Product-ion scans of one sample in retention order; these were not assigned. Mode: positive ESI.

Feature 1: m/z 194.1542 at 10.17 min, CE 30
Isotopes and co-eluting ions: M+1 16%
(98.060,2),(104.071,3),(129.073,1),(135.044,2),(194.154,100)

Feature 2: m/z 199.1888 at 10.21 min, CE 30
(74.096,2),(80.948,1),(100.076,1),(199.189,100)

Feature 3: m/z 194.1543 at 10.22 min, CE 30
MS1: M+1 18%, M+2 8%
(98.060,1),(104.071,3),(129.073,1),(135.044,2),(194.154,100)

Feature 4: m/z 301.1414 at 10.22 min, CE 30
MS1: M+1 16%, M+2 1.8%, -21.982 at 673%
(245.078,1),(301.142,100)

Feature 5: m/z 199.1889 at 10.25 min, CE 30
(74.097,2),(80.948,1),(199.189,100)

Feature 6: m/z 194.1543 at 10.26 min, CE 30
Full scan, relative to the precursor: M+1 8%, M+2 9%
(98.060,1),(104.071,2),(129.073,2),(135.044,2),(194.154,100)

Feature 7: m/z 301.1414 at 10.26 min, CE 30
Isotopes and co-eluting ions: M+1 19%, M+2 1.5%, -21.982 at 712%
(106.065,1),(301.142,100)

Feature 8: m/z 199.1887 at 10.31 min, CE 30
(74.097,2),(100.076,1),(199.189,100)

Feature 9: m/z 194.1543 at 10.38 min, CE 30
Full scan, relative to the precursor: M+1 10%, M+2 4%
(98.060,1),(104.071,3),(129.073,1),(135.044,2),(194.154,100)

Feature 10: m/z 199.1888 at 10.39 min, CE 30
(74.097,1),(80.948,1),(199.189,100)

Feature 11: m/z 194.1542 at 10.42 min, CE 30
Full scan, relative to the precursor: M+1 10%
(98.060,2),(104.071,3),(129.073,1),(135.044,2),(194.154,100)

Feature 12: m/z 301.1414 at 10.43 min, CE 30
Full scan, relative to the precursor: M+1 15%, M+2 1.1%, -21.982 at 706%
(301.142,100)

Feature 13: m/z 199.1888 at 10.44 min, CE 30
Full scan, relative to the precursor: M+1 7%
(74.097,2),(80.948,1),(100.076,1),(199.189,100)

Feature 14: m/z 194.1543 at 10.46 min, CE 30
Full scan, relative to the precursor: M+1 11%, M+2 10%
(98.060,2),(104.071,3),(129.073,1),(135.044,2),(194.154,100)

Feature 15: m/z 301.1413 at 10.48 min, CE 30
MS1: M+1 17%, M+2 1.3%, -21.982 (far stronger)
(106.065,1),(301.143,100)

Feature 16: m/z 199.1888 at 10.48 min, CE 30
(74.097,2),(199.189,100)

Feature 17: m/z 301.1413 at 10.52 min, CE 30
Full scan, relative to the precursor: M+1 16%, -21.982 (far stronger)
(106.065,1),(301.143,100)

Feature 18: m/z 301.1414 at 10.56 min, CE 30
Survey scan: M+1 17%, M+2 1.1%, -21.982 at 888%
(301.142,100),(301.184,1)

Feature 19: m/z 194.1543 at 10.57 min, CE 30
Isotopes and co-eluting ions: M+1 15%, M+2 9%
(98.060,1),(104.071,3),(129.073,1),(135.044,2),(194.154,100)

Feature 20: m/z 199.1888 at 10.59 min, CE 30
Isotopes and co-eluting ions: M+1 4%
(74.096,2),(80.948,1),(100.076,1),(199.189,100)

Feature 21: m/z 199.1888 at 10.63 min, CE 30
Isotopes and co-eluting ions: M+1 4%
(74.096,2),(80.948,2),(84.089,1),(100.076,1),(199.189,100)

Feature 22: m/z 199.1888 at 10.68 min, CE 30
(74.097,2),(100.076,1),(199.189,100)

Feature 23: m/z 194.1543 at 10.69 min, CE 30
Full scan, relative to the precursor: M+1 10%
(98.060,2),(104.071,3),(129.073,1),(135.044,2),(194.154,100)

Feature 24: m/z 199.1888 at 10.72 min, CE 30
(74.097,2),(100.076,1),(199.189,100)

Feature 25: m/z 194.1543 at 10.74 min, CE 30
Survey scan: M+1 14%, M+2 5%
(98.060,1),(104.071,3),(129.073,1),(135.044,2),(194.154,100)

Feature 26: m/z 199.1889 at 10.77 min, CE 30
(74.097,1),(80.948,1),(82.945,1),(100.076,1),(199.189,100)

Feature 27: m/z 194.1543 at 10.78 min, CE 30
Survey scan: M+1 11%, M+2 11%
(98.060,1),(104.071,2),(129.073,1),(135.044,2),(194.154,100)

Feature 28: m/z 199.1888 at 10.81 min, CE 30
(74.096,2),(100.076,1),(199.189,100)

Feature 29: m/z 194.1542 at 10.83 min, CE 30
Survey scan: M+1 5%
(98.060,2),(104.071,3),(129.073,1),(135.044,2),(194.154,100)

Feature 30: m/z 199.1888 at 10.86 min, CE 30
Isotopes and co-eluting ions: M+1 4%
(74.096,2),(80.948,1),(83.086,1),(199.189,100)

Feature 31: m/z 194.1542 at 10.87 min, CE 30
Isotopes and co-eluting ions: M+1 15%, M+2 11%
(98.060,1),(104.071,3),(129.073,1),(135.044,2),(194.154,100)

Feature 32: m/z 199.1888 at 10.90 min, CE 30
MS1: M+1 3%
(74.097,1),(80.948,1),(199.189,100)

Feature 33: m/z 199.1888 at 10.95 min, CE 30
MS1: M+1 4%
(74.097,1),(80.948,1),(83.086,1),(199.189,100)

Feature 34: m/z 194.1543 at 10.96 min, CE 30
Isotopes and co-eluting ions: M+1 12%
(98.060,2),(104.071,3),(129.073,1),(135.045,2),(194.154,100)

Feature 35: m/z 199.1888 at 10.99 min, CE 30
(74.096,2),(80.948,1),(199.189,100)

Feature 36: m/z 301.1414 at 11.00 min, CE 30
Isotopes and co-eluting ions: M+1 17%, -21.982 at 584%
(245.079,1),(301.142,100)

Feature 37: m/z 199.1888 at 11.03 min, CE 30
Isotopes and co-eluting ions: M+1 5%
(74.097,1),(80.948,1),(82.945,1),(199.189,100)

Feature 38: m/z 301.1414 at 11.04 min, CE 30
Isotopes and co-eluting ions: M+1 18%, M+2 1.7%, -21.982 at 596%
(214.177,2),(301.142,100)

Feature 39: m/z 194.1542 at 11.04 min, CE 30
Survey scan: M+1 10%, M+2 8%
(98.060,1),(104.071,2),(129.073,1),(135.044,2),(194.154,100)

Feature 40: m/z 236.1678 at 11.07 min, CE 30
(104.071,100),(133.104,10),(135.084,7),(141.001,11),(171.120,16),(219.047,31),
(236.168,45)

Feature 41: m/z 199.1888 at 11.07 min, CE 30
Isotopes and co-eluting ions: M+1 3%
(74.097,2),(80.948,1),(82.945,1),(199.189,100)

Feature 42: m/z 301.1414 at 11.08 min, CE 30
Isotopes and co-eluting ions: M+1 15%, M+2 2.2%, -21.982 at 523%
(214.182,2),(301.142,100)

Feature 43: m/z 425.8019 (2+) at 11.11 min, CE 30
(86.097,10),(125.000,4),(184.074,100),(331.263,8),(387.290,10),(425.801,8),
(667.530,9)

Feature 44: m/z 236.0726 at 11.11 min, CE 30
(104.071,100),(133.105,14),(135.083,7),(141.001,12),(171.120,22),(219.048,54),
(236.072,12)

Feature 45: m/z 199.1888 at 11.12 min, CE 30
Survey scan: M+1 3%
(74.096,2),(80.948,1),(82.945,1),(199.189,100)

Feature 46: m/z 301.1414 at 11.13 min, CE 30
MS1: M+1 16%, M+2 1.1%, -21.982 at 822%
(301.142,100)

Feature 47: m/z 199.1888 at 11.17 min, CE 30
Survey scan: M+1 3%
(74.097,1),(100.076,1),(199.189,100)

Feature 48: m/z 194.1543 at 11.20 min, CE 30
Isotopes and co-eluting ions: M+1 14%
(98.060,1),(104.071,3),(129.073,1),(135.044,2),(194.154,100)

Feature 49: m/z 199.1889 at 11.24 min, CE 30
(74.097,1),(80.948,2),(82.945,1),(100.076,1),(199.189,100)

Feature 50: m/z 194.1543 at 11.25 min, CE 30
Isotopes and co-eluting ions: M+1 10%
(98.060,1),(104.071,3),(129.073,1),(135.044,2),(194.154,100)

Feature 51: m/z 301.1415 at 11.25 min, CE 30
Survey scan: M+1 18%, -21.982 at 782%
(214.180,3),(301.142,100)

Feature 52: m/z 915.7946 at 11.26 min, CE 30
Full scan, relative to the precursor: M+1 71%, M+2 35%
(81.070,7),(95.086,2),(214.172,3),(303.230,46),(635.553,27),(915.793,100)

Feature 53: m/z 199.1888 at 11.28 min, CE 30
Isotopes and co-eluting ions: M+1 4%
(74.096,2),(80.948,1),(82.945,1),(199.189,100)

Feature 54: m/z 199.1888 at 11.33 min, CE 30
(74.097,2),(80.948,2),(82.945,1),(199.189,100)

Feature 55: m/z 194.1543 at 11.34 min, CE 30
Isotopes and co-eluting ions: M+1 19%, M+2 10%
(98.060,1),(104.071,3),(129.073,1),(135.044,2),(194.154,100)

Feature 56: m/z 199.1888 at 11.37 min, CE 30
(74.097,1),(80.948,2),(82.945,1),(100.076,1),(199.189,100)

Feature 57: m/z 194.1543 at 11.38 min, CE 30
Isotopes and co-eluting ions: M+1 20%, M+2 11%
(98.060,1),(104.071,3),(129.073,1),(135.044,2),(194.154,100)

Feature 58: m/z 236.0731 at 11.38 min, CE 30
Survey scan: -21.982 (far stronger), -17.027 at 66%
(104.071,100),(133.105,11),(135.083,5),(141.001,9),(171.120,18),(219.048,31),
(236.071,5)

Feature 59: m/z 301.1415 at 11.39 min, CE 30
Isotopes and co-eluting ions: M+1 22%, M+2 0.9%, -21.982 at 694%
(214.179,2),(301.142,100)

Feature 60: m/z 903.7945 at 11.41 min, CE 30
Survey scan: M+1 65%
(81.070,5),(95.085,2),(219.807,2),(223.167,5),(703.617,42),(903.794,100)

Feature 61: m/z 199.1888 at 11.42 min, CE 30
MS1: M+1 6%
(74.097,1),(80.948,1),(82.945,1),(100.076,1),(199.189,100)

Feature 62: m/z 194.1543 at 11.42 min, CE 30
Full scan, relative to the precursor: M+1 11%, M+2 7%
(98.060,2),(104.071,3),(129.073,1),(135.044,1),(194.154,100)

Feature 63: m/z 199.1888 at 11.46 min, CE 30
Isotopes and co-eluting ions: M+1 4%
(74.097,1),(80.948,1),(100.076,1),(199.189,100)

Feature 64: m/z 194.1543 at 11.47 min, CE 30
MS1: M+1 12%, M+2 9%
(98.060,2),(104.071,2),(129.073,1),(135.044,1),(194.154,100)

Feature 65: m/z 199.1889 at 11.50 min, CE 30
(74.097,2),(80.948,1),(100.076,1),(199.189,100)

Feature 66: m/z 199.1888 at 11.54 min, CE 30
(74.097,1),(80.948,1),(82.945,1),(100.076,1),(199.189,100)

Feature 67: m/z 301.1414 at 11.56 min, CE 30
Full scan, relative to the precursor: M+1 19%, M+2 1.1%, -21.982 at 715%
(301.142,100),(301.290,2)

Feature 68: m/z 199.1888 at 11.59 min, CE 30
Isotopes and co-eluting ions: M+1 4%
(74.096,1),(80.948,2),(82.945,1),(199.189,100)

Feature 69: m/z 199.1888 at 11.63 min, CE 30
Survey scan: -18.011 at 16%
(74.097,2),(84.089,1),(100.075,1),(199.189,100)

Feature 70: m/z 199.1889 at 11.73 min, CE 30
(74.097,2),(100.076,1),(199.189,100)

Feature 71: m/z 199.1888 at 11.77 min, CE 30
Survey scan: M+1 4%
(74.097,2),(80.948,1),(199.189,100)

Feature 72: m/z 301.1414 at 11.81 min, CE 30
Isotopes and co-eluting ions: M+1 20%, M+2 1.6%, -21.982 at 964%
(214.186,1),(301.142,100)

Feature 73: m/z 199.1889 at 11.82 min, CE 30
(74.096,1),(80.948,1),(82.945,1),(98.104,1),(100.076,1),(199.189,100)

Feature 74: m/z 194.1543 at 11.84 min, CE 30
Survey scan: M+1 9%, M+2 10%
(98.060,1),(104.070,2),(129.073,1),(135.044,1),(194.154,100)

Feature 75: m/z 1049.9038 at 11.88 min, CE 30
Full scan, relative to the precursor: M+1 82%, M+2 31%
(81.070,5),(301.214,64),(771.679,30),(1049.904,100)

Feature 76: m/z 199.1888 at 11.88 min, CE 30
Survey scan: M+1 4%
(74.096,1),(80.948,1),(83.086,1),(199.189,100)

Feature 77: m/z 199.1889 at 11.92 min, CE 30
(74.097,2),(80.948,2),(82.945,1),(100.076,1),(199.189,100)

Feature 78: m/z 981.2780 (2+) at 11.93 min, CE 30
(81.070,100),(93.070,22),(95.086,66),(107.086,32),(109.101,50),(119.086,17),
(121.101,47),(123.117,24),(135.117,24),(149.133,36),(161.133,16),(163.148,17),
(189.164,15),(299.062,15)

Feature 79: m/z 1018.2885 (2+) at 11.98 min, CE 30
(73.047,29),(80.948,31),(91.057,51),(167.056,45),(223.064,24),(225.043,55),
(239.095,83),(285.010,33),(299.062,100),(300.062,20),(355.070,85),(356.071,23),
(359.029,47),(429.089,33)

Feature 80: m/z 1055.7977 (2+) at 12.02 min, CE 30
(73.047,32),(91.057,55),(167.055,53),(223.063,23),(225.043,57),(239.095,83),
(240.096,18),(285.010,36),(299.062,100),(300.062,25),(355.070,83),(356.071,27),
(359.028,52),(429.089,26)

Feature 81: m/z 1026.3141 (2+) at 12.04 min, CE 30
(73.047,21),(91.057,35),(167.056,52),(221.085,13),(225.043,53),(239.095,100),
(240.096,25),(241.093,13),(295.104,22),(299.062,53),(300.062,18),(355.070,32),
(356.071,14),(359.028,19)

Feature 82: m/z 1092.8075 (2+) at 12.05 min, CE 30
(73.047,28),(91.057,37),(167.055,40),(223.063,24),(225.043,46),(239.095,85),
(285.010,26),(299.062,94),(300.062,23),(355.070,100),(356.071,35),(359.028,44),
(371.101,20),(429.089,46)

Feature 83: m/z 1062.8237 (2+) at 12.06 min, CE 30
(73.047,23),(91.057,39),(149.045,15),(167.055,54),(221.084,18),(225.043,59),
(239.095,100),(240.096,21),(285.010,16),(295.103,21),(299.062,59),(300.062,15),
(355.070,36),(359.029,23)

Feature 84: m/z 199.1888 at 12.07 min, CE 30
(74.097,1),(80.948,1),(199.189,100)

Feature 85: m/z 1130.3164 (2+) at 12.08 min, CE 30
(73.047,42),(91.057,53),(167.056,50),(223.063,21),(225.043,59),(239.095,87),
(240.096,22),(285.010,34),(299.062,100),(300.063,31),(355.070,85),(356.071,35),
(359.028,51),(429.089,31)

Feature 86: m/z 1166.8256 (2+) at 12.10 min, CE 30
(73.047,38),(91.057,62),(167.055,57),(223.063,20),(225.043,63),(239.095,94),
(240.096,18),(285.009,39),(299.061,100),(300.062,24),(355.070,85),(356.071,26),
(359.028,51),(429.088,29)

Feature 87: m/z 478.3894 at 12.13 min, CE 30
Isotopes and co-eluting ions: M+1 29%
(88.112,100)

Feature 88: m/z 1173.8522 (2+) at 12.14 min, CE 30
(73.047,18),(91.058,36),(167.056,54),(221.085,15),(225.043,60),(239.095,100),
(240.096,18),(285.010,15),(295.103,22),(299.062,57),(300.062,13),(355.070,34),
(359.029,24),(429.089,13)

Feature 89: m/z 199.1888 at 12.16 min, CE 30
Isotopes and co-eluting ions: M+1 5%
(74.097,2),(199.189,100)

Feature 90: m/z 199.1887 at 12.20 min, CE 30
(74.096,1),(199.189,100)

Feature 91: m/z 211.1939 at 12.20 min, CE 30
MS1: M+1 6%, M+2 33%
(88.112,100)

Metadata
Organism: Arabidopsis thaliana
MS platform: Thermo Q Exactive HF hybrid Orbitrap
Sample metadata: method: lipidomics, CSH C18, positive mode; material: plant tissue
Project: Arabidopsis Nit1 knockout metabolomics
